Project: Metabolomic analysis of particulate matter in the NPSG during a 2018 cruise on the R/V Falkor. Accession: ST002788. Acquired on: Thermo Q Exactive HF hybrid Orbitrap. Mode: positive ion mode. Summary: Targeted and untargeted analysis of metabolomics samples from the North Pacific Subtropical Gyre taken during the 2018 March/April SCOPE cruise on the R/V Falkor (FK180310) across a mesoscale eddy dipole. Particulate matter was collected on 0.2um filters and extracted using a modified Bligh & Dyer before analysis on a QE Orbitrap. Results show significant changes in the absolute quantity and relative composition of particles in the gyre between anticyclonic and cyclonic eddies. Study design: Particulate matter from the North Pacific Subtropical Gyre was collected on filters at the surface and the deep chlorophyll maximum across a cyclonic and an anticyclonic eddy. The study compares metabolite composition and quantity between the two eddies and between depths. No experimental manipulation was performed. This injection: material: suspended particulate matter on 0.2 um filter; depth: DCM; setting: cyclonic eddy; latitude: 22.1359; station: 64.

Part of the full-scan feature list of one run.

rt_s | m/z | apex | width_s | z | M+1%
1175 | 178.963 | 4.7e4 | 79 | - | -
1175 | 306.155 | 3.6e4 | 38 | - | -
1176 | 173.117 | 3.7e4 | 38 | - | -
1177 | 125.986 | 5.0e4 | 197 | - | -
1177 | 304.923 | 3.6e4 | 33 | - | -
1177 | 127.112 | 3.4e4 | 30 | - | -
1177 | 364.196 | 3.4e4 | 41 | - | -
1178 | 245.935 | 4.6e4 | 74 | - | -
1178 | 126.103 | 3.5e4 | 8 | - | -
1179 | 141.014 | 3.6e4 | 81 | - | -
1179 | 165.030 | 3.6e4 | 26 | - | -
1179 | 269.175 | 3.5e4 | 44 | - | -
1180 | 219.989 | 1.8e5 | 95 | - | -
1180 | 205.144 | 3.4e4 | 27 | - | -
1181 | 267.976 | 5.2e4 | 128 | - | -
1181 | 207.073 | 4.0e4 | 94 | - | -
1183 | 95.050 | 6.8e4 | 31 | - | -
1184 | 94.546 | 1.7e5 | 22 | - | -
1188 | 220.920 | 1.1e5 | 90 | - | -
1188 | 154.948 | 5.2e4 | 100 | - | -
1188 | 153.127 | 3.4e4 | 5 | - | -
1189 | 241.155 | 3.8e4 | 48 | - | -
1191 | 303.926 | 3.8e4 | 24 | - | -
1191 | 223.096 | 3.4e4 | 9 | - | -
1191 | 350.181 | 3.4e4 | 8 | - | -
1192 | 178.123 | 4.6e4 | 20 | - | -
1192 | 289.958 | 3.5e4 | 81 | - | -
1196 | 288.924 | 4.9e4 | 55 | - | -
1196 | 310.906 | 4.0e4 | 11 | - | -
1201 | 458.827 | 5.0e4 | 10 | - | -
1201 | 654.779 | 4.0e4 | 6 | - | -
1203 | 94.546 | 1.4e5 | 7 | - | -
1203 | 130.967 | 8.6e4 | 429 | - | -
1203 | 123.007 | 3.1e5 | 30 | - | -
1204 | 245.968 | 3.8e4 | 5 | - | -
1205 | 80.980 | 7.3e4 | 40 | - | -
1205 | 132.965 | 4.6e4 | 216 | - | -
1205 | 411.989 | 3.7e4 | 28 | - | -
1206 | 310.906 | 3.6e4 | 6 | - | -
1207 | 126.103 | 3.4e4 | 8 | - | -
